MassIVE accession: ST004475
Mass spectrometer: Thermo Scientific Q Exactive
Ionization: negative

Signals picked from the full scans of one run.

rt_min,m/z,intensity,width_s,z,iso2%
1.41,266.804,5.8e4,10,-,-
1.41,145.864,5.0e4,5,-,-
1.41,74.988,4.9e4,8,-,-
1.42,157.863,2.9e5,9,-,-
1.42,173.829,2.1e5,15,-,-
1.42,221.852,1.4e5,6,-,-
1.42,177.845,8.3e4,6,-,-
1.42,177.837,5.9e4,4,-,-
1.43,203.799,3.9e5,6,-,-
1.43,173.843,1.8e5,5,-,-
1.43,175.840,1.6e5,5,-,-
1.43,219.855,1.5e5,7,-,-
1.43,150.887,1.2e5,15,-,-
1.43,152.884,1.2e5,16,-,-
1.43,118.994,6.0e4,10,-,-
1.43,139.998,5.5e4,13,-,-
1.43,208.845,5.0e4,13,-,-
1.43,129.870,4.6e4,5,-,-
1.43,246.913,4.5e4,6,-,-
1.43,201.894,4.3e4,4,-,-
1.43,154.869,3.7e5,8,-,-
1.43,171.831,2.4e5,13,-,-
1.43,156.866,2.2e5,8,-,-
1.43,151.874,1.5e5,8,-,-
1.43,194.956,1.1e5,22,-,-
1.43,140.994,1.0e5,7,-,-
1.43,180.860,9.4e4,5,-,-
1.43,85.974,4.2e4,19,-,-
1.43,221.067,4.1e4,16,-,-
1.43,165.067,4.1e4,6,-,-
1.44,192.959,2.9e5,22,-,-
1.44,248.973,1.1e5,13,-,-
1.44,170.848,1.1e5,4,-,-
1.44,138.890,9.5e4,5,-,-
1.44,179.842,8.2e4,6,-,-
1.44,127.874,7.1e4,24,-,-
1.44,210.842,6.6e4,12,-,-
1.44,83.050,4.9e4,14,-,-
1.44,157.864,4.6e4,6,-,-
1.44,97.965,4.0e4,9,-,-
1.44,178.834,4.0e4,4,-,-
1.44,117.976,3.8e4,21,-,-
1.45,166.833,2.0e5,7,-,-
1.45,199.715,1.8e5,6,-,-
1.45,199.896,1.4e5,9,-,-
1.45,250.048,6.3e4,4,-,-
1.45,186.925,5.9e4,3,-,-
1.45,214.988,5.2e4,10,-,-
1.45,177.860,5.0e4,6,-,-
1.45,158.090,3.8e4,18,-,-
1.46,159.905,1.0e5,5,-,-
1.46,162.906,7.7e4,9,-,-
1.46,369.068,7.1e4,4,-,-
1.46,97.973,6.9e4,10,-,-
1.46,96.939,6.9e4,10,-,-
1.46,178.859,5.4e4,5,-,-
1.46,276.978,5.0e4,11,-,-
1.46,144.075,4.7e4,18,-,-
1.46,305.161,4.3e4,10,-,-
1.46,138.056,4.2e4,7,-,-
1.46,129.870,4.0e4,6,-,-
1.47,225.026,3.6e5,10,-,-
1.47,168.832,3.5e5,12,-,-
1.47,227.023,1.0e5,11,-,-
1.47,226.996,6.3e4,5,-,-
1.47,319.056,5.3e4,9,-,-
1.47,96.960,4.8e4,13,-,-
1.47,165.997,4.6e4,5,-,-
1.47,122.061,4.3e4,13,-,-
1.47,188.035,4.1e4,19,-,-
1.47,152.937,4.0e4,19,-,-
1.47,864.575,4.0e4,11,-,-
1.47,330.919,3.7e4,6,-,-
1.47,90.019,3.6e4,12,-,-
1.48,252.942,9.8e4,12,-,-
1.48,210.931,9.0e4,22,-,-
1.48,170.829,6.3e4,6,-,-
1.48,173.004,6.2e4,12,-,-
1.48,154.881,5.1e4,10,-,-
1.49,130.996,2.5e5,12,-,-
1.49,160.907,6.4e4,19,-,-
1.49,132.917,5.6e4,16,-,-
1.49,162.773,5.5e4,6,-,-
1.49,97.000,5.3e4,12,-,-
1.49,317.059,4.3e4,10,-,-
1.49,866.590,3.4e4,6,-,-
1.50,128.999,3.4e5,13,-,-
1.50,146.867,1.3e5,21,-,-
1.50,816.531,4.8e4,16,-,-
1.51,141.070,2.3e5,2,-,-
1.51,197.958,5.1e4,8,-,-
1.51,132.886,4.8e4,15,-,-
1.51,239.033,4.2e4,13,-,-
1.51,102.056,3.7e4,25,-,-
1.52,144.870,1.3e5,21,-,-
1.52,132.993,4.2e4,3,-,-
1.52,126.936,3.7e4,13,-,-
1.52,177.092,3.5e4,27,-,-
1.53,198.954,1.5e5,18,-,-
1.53,396.278,3.5e4,7,-,-
1.54,170.911,6.9e4,22,-,-
1.54,176.981,5.1e4,22,-,-
1.54,254.939,3.7e4,15,-,-
1.55,140.994,1.3e5,7,-,-
1.55,128.892,1.1e5,21,-,-
1.55,142.991,5.6e4,7,-,-
1.55,132.946,5.3e4,21,-,-
1.55,241.012,3.7e4,11,-,-
1.56,148.864,5.2e4,21,-,-
1.56,133.051,3.5e4,6,-,-
1.57,116.935,9.8e4,4,-,-
1.57,115.004,6.2e4,8,-,-
1.58,368.247,4.6e4,11,-,-
1.58,158.871,4.4e4,16,-,-
1.60,168.914,1.0e5,22,-,-
1.60,86.025,5.5e4,47,-,-
1.60,169.017,5.4e4,18,-,-
1.61,129.006,6.6e4,31,-,-
1.63,136.017,6.4e4,37,-,-
1.66,248.997,3.0e5,9,1,-
1.68,171.832,2.4e5,5,-,-
1.68,134.867,8.1e4,3,-,-
1.68,160.777,5.6e4,15,-,-
1.68,162.907,3.9e4,9,-,-
1.71,171.832,2.0e5,7,-,-
1.72,130.889,1.0e5,21,-,-
1.74,208.991,4.0e4,15,-,-
1.74,218.993,3.4e4,13,-,-
1.77,162.773,3.7e4,15,-,-
1.80,197.898,3.8e4,6,-,-
1.83,193.979,1.4e5,11,-,-
1.83,197.973,9.7e4,9,-,-
1.83,89.970,7.9e4,11,-,-
1.83,177.845,5.3e4,11,-,-
1.84,255.822,4.0e5,8,-,-
1.84,195.976,1.9e5,10,-,-
1.84,259.816,1.3e5,9,-,-
1.84,219.845,7.1e4,8,-,-
1.84,221.842,4.0e4,7,-,-
1.84,519.347,3.9e4,9,1,-
1.85,215.051,1.0e5,9,-,-
1.85,459.327,8.7e4,10,1,-
1.85,123.949,4.5e4,9,-,-
1.85,206.942,4.4e4,11,-,-
1.85,105.046,3.8e4,23,-,-
1.86,87.973,9.9e4,12,-,-
1.86,106.041,7.6e4,14,-,-
1.86,82.030,7.5e4,24,-,-
1.86,144.970,7.4e4,11,-,-
1.86,217.035,4.4e4,20,-,-
1.86,339.200,4.2e4,12,-,-
1.88,311.169,3.7e5,11,1,4
1.88,325.184,2.7e5,11,1,-
1.88,218.031,7.5e4,9,-,-
1.88,158.072,4.7e4,12,-,-
1.88,209.949,3.7e4,4,-,-
1.89,186.104,2.8e5,11,1,-
1.89,140.976,2.3e5,10,-,-
1.89,142.973,2.2e5,10,-,-
1.89,281.249,2.0e5,4,1,-
1.89,299.202,1.8e5,4,-,-
1.89,297.153,1.6e5,11,1,15
1.89,301.217,1.1e5,5,-,-
1.89,146.966,6.0e4,7,-,-
1.89,219.027,5.8e4,22,-,-
1.89,181.135,5.7e4,9,-,-
1.89,295.264,5.3e4,3,-,-
1.89,116.004,4.7e4,10,-,-
1.89,125.946,3.7e4,10,-,-
1.90,140.994,1.9e5,6,1,34
1.90,139.998,1.1e5,5,-,-
1.90,269.249,6.2e4,4,-,-
1.90,241.217,6.2e4,5,-,-
1.90,94.965,5.6e4,11,-,-
1.90,200.050,5.0e4,2,-,-
1.90,435.202,3.9e4,2,-,-
1.91,95.025,2.4e5,4,-,-
1.91,329.153,2.4e5,2,-,-
1.91,265.075,2.3e5,3,-,-
1.91,199.170,2.3e5,5,1,-
1.91,297.244,2.1e5,3,1,-
1.91,123.057,1.9e5,3,-,-
1.91,430.390,1.8e5,2,-,-
1.91,241.012,1.8e5,2,-,-
1.91,241.073,1.7e5,2,-,-
1.91,180.034,1.5e5,2,-,-
1.91,269.212,1.3e5,4,-,-
1.91,184.098,1.3e5,4,-,-
1.91,271.228,1.2e5,3,-,-
1.91,236.105,1.0e5,2,-,-
1.91,402.359,9.6e4,2,-,-
1.91,221.155,9.6e4,2,-,-
1.91,840.575,9.1e4,3,1,-
1.91,331.150,8.0e4,2,-,-
1.91,227.202,7.7e4,9,-,-
1.91,450.230,7.0e4,2,-,-
1.91,273.134,6.6e4,4,-,-
1.91,205.035,6.5e4,4,-,-
1.91,382.301,6.4e4,2,-,-
1.91,242.122,6.2e4,2,-,-
1.91,253.145,5.1e4,2,-,-
1.91,299.259,4.9e4,3,-,-
1.91,269.139,4.3e4,2,-,-
1.91,384.298,4.3e4,2,-,-
1.91,253.217,3.7e4,4,-,-
1.91,315.254,3.5e4,4,-,-
1.92,602.346,3.2e5,2,1,-
1.92,582.377,3.0e5,3,1,-
1.92,202.091,2.8e5,2,-,-
1.92,192.049,2.6e5,2,-,-
1.92,333.092,2.6e5,2,-,-
1.92,578.302,2.5e5,3,1,27
1.92,558.333,2.3e5,3,1,29
1.92,356.104,1.9e5,2,-,-
1.92,578.346,1.9e5,2,1,-
1.92,242.176,1.9e5,3,-,-
1.92,334.056,1.7e5,2,-,-
1.92,554.302,1.7e5,3,-,-
1.92,480.310,1.6e5,3,-,-
1.92,213.150,1.3e5,4,-,-
1.92,512.268,1.1e5,2,-,-
1.92,452.278,9.6e4,2,-,-
1.92,163.077,9.6e4,4,-,-
1.92,599.320,8.7e4,3,-,-
1.92,619.289,8.5e4,2,-,-
1.92,129.092,7.6e4,32,-,-
1.92,369.068,7.2e4,2,-,-
1.92,259.119,7.2e4,7,-,-
1.92,406.346,7.0e4,2,-,-
1.92,580.362,6.9e4,2,-,-
1.92,816.531,6.3e4,4,1,-
1.92,319.176,6.0e4,3,-,-
1.92,556.317,5.9e4,2,-,-
1.92,500.278,5.9e4,3,-,-
1.92,595.289,5.9e4,2,-,-
1.92,339.145,5.8e4,3,-,-
1.92,159.939,5.7e4,16,-,-
1.92,541.149,5.7e4,2,-,-
1.92,317.161,5.5e4,4,-,-
1.92,433.236,5.1e4,2,-,-
1.92,556.299,4.5e4,2,-,-
1.92,331.176,4.4e4,4,-,-
1.92,816.575,4.2e4,3,-,-
1.92,313.239,4.1e4,3,-,-
1.92,333.156,3.5e4,8,-,-
1.93,135.895,2.3e5,10,-,-
1.93,160.935,2.0e5,19,-,-
1.93,166.836,1.7e5,16,-,-
1.93,168.832,1.2e5,14,-,-
1.93,159.030,1.2e5,4,-,-
1.93,132.900,1.0e5,11,-,-
1.93,137.892,7.9e4,9,-,-
1.93,121.072,3.7e4,19,-,-
1.94,125.899,2.6e5,22,-,-
1.94,166.835,2.5e5,16,-,-
1.94,305.161,6.4e4,10,-,-
1.96,80.917,3.6e5,7,-,-
1.96,78.919,3.1e5,7,-,-
1.97,131.014,1.2e5,12,-,-
1.97,130.017,8.6e4,11,-,-
1.98,167.837,3.2e5,8,-,-
1.98,148.028,6.7e4,11,-,-
1.98,192.067,6.3e4,11,-,-
1.98,114.936,5.2e4,10,-,-
1.98,204.942,3.6e4,14,-,-
1.99,153.869,2.3e5,15,-,-
1.99,140.963,1.5e5,8,-,-
1.99,155.866,1.3e5,16,-,-
1.99,149.024,1.3e5,12,-,-
1.99,234.976,1.1e5,17,-,-
1.99,223.020,7.2e4,12,-,-
1.99,94.981,5.0e4,19,-,-
1.99,217.997,4.5e4,9,-,-
2.00,174.964,2.3e5,53,-,-
2.00,127.897,2.3e5,16,-,-
2.00,201.025,1.7e5,20,1,13
2.00,157.908,1.5e5,8,-,-
2.00,119.017,9.0e4,20,-,-
2.00,176.961,8.0e4,42,-,-
2.00,218.993,5.2e4,10,-,-
2.01,155.911,2.0e5,9,-,-
2.01,141.070,1.5e5,13,-,-
2.01,182.930,1.3e5,6,1,43
2.01,179.038,1.1e5,22,-,-
2.01,140.964,1.0e5,6,-,-
2.02,218.006,3.5e4,19,-,-
2.03,173.968,5.5e4,25,-,-
2.03,180.860,5.3e4,16,-,-
2.03,200.961,5.2e4,20,-,-
2.03,236.971,5.2e4,14,-,-
2.03,210.931,3.7e4,27,-,-
2.04,231.077,5.5e4,11,-,-
2.06,99.009,8.9e4,12,-,-
2.06,216.981,5.4e4,21,-,-
2.09,132.946,4.8e4,27,-,-
2.12,178.051,2.2e5,13,1,-
2.12,126.905,5.1e4,5,-,-
2.16,141.071,7.2e4,12,-,-
2.16,172.098,5.4e4,21,-,-
2.17,71.014,1.6e5,20,-,-
2.18,210.983,9.5e4,20,-,-
2.19,164.984,8.0e4,38,-,-
2.20,146.028,4.9e4,18,-,-
2.23,163.988,4.2e4,35,-,-
2.24,166.018,6.0e4,26,-,-
2.27,168.914,5.5e4,39,-,-
2.28,252.002,3.5e4,37,-,-
2.32,146.867,1.1e5,39,-,-
2.33,286.968,3.9e4,28,-,-
2.34,148.864,3.6e4,39,-,-
2.37,408.988,3.5e4,11,-,-
2.38,463.988,6.5e4,12,-,-
2.39,200.932,6.1e4,22,-,-
2.42,91.967,1.3e5,14,-,-
2.42,183.999,6.3e4,19,-,-
2.42,224.007,5.6e4,16,-,-
2.42,198.934,5.0e4,21,-,-
2.42,252.974,5.0e4,12,-,-
2.42,222.010,4.5e4,17,-,-
2.42,171.004,4.5e4,16,-,-
2.43,125.946,3.5e5,14,-,-
2.43,108.920,1.9e5,12,-,-
2.43,462.990,1.8e5,12,-,-
2.43,250.977,1.3e5,11,-,-
2.43,460.993,1.3e5,12,1,-
2.43,357.982,1.0e5,9,-,-
2.43,358.980,6.0e4,10,-,-
2.43,499.656,6.0e4,8,-,-
2.43,178.950,5.6e4,14,-,-
2.43,407.989,5.5e4,10,-,-
2.43,237.003,4.8e4,20,-,-
2.43,838.006,4.7e4,6,1,41
2.43,489.491,4.7e4,10,-,-
2.43,176.953,4.5e4,15,-,-
2.43,488.493,4.2e4,9,-,-
2.43,349.996,3.8e4,14,-,-
2.43,496.994,3.8e4,8,-,-
2.44,123.949,3.4e5,14,-,-
2.44,329.483,3.3e5,12,-,-
2.44,328.484,2.8e5,11,-,-
2.44,330.481,2.6e5,11,-,-
2.44,248.979,2.2e5,11,-,-
2.44,301.983,2.0e5,11,-,-
2.44,199.970,2.0e5,12,-,-
2.44,106.923,1.8e5,14,-,-
2.44,354.986,1.8e5,10,-,-
2.44,355.985,1.7e5,10,-,-
2.44,303.980,1.7e5,11,-,-
2.44,331.480,1.4e5,12,-,-
2.44,327.486,1.4e5,12,-,-
2.44,246.982,1.2e5,11,-,-
2.44,464.986,1.2e5,12,1,41
2.44,299.986,8.5e4,11,-,-
2.44,409.986,8.4e4,10,-,-
2.44,332.479,7.0e4,12,-,-
2.44,110.917,6.6e4,14,-,-
2.44,498.990,6.3e4,10,-,-
2.44,353.988,6.0e4,10,-,-
2.44,498.325,5.5e4,11,-,-
2.44,490.490,5.0e4,11,-,-
2.44,517.989,4.2e4,12,1,39
2.44,169.007,4.1e4,17,-,-
2.44,410.985,4.0e4,8,-,-
2.44,436.488,4.0e4,10,-,-
2.44,694.667,3.9e4,8,-,-
2.44,235.006,3.8e4,19,-,-
2.44,411.983,3.7e4,12,-,-
2.44,437.486,3.6e4,8,-,-
2.44,491.488,3.5e4,10,-,-
2.45,74.940,4.0e5,16,-,-
2.45,356.983,1.8e5,10,-,-
2.45,134.866,1.3e5,11,-,-
2.45,127.944,1.1e5,13,-,-
2.45,118.001,6.9e4,19,-,-
2.45,305.977,6.8e4,10,-,-
2.45,500.322,4.7e4,9,-,-
2.45,515.992,4.7e4,12,-,-
2.45,383.485,4.5e4,9,-,-
2.45,382.486,4.4e4,11,-,-
2.46,94.991,8.6e4,23,-,-
2.46,497.659,4.3e4,9,-,-
2.47,96.922,2.6e5,41,-,-
2.47,116.004,1.1e5,18,-,-
2.47,70.965,4.2e4,13,-,-
2.47,242.961,3.8e4,25,-,-
2.47,72.963,3.7e4,13,-,-
2.49,144.870,1.0e5,39,-,-
2.49,182.002,6.1e4,20,-,-
2.49,96.988,3.5e4,21,-,-
2.51,132.954,4.7e4,39,-,-
2.52,189.040,1.2e5,3,-,-
2.52,108.902,8.4e4,39,-,-
2.52,110.899,5.7e4,64,-,-
2.52,139.985,4.1e4,10,-,-
2.53,130.957,1.3e5,35,-,-
2.53,99.009,1.2e5,6,-,-
2.53,167.989,9.2e4,7,-,-
2.53,152.002,6.7e4,5,-,-
2.53,194.956,4.5e4,18,-,-
2.53,170.911,3.8e4,39,-,-
